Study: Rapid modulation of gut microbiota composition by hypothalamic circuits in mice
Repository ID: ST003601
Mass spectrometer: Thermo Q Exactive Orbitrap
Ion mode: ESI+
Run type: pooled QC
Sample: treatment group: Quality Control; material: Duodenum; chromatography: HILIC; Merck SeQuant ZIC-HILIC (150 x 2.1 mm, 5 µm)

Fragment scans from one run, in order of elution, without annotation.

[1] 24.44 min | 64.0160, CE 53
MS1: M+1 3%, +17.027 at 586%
64.0186, 100
50.2241, 58

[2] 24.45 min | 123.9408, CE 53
77.0915, 100
59.0682, 25
67.9966, 18
58.0851, 15
50.9654, 14
57.0272, 14

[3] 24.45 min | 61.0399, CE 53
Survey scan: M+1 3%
61.0399, 100
53.4443, 16
53.4272, 16
52.1843, 16

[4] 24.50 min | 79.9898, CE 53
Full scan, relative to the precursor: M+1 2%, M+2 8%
60.8814, 100
54.9534, 90
54.9398, 85
55.9325, 82
60.4481, 73

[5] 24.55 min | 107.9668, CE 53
62.9998, 100
66.9076, 32
57.6002, 32
61.4374, 32

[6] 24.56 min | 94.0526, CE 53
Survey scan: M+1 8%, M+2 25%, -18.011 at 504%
52.0186, 100
57.6016, 80
67.6827, 78
56.7829, 76
54.1888, 64

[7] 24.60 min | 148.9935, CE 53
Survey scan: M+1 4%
92.0037, 100
107.9673, 64
134.5777, 55
61.3339, 54
89.6829, 53
106.6435, 50
103.2549, 49
89.0126, 48
53.5305, 47
72.3868, 44
51.5895, 43
51.5153, 42
51.5272, 42
59.1454, 41

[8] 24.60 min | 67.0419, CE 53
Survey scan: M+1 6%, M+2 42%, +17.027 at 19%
59.7865, 100
55.7136, 96

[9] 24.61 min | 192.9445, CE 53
136.0495, 100
180.7885, 96
130.9298, 92
107.0646, 88

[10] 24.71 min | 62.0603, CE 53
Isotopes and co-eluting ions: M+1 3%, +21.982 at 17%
62.0603, 100
53.0312, 10

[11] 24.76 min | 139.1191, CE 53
92.1103, 100
92.0021, 30
121.0403, 29
73.8981, 15

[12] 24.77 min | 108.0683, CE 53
62.9999, 100
104.9587, 29
66.9434, 28
58.9058, 25

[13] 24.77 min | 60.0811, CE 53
60.0811, 100
60.0447, 6
60.0561, 2

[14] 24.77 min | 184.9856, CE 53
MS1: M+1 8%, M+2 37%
92.0044, 100
87.8718, 80
61.3726, 78
71.5039, 78
116.5484, 77
66.0134, 71
51.6563, 61

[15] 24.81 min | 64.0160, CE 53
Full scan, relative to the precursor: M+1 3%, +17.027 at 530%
64.0184, 100

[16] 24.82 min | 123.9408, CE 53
77.0913, 100
83.0608, 25
59.0678, 23

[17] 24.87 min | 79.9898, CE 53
77.5153, 100
60.6095, 98
54.2466, 95
51.0277, 86

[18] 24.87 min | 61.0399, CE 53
61.0845, 100
61.0399, 96
61.0289, 26
61.0785, 13
61.0097, 12

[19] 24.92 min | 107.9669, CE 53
62.9998, 100
54.4116, 20
50.5509, 20

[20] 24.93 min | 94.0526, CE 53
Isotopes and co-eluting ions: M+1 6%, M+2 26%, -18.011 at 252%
92.0018, 100
52.0186, 40
64.7935, 28
68.1101, 27
53.2974, 26
66.8538, 25

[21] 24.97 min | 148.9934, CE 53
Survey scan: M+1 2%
92.0031, 100
127.8308, 61
61.0498, 56
52.6279, 52
50.8621, 50
50.4256, 49
56.1786, 48
61.5265, 48

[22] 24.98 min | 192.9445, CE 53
151.0620, 100
138.8319, 86
53.0017, 67
134.9186, 62

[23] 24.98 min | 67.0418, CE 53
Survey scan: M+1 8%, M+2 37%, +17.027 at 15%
61.7593, 100

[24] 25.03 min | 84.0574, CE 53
56.0499, 100
74.2117, 38
55.7931, 30
54.3390, 29

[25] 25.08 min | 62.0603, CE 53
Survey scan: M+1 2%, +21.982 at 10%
62.0604, 100
56.9517, 12

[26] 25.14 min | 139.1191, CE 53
92.1101, 100
128.8379, 16

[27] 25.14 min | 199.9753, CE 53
172.9088, 100
64.2291, 94
97.0121, 94
72.7547, 92
84.4214, 85
80.5231, 84
50.4501, 81
61.1541, 80

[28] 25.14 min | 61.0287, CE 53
61.0287, 100
57.3286, 29

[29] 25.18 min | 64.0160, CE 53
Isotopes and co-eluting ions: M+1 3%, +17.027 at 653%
64.0184, 100

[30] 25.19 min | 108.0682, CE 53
62.9999, 100
106.4267, 28
66.1070, 26
60.3978, 25
71.6362, 25
67.3639, 25
64.9967, 23
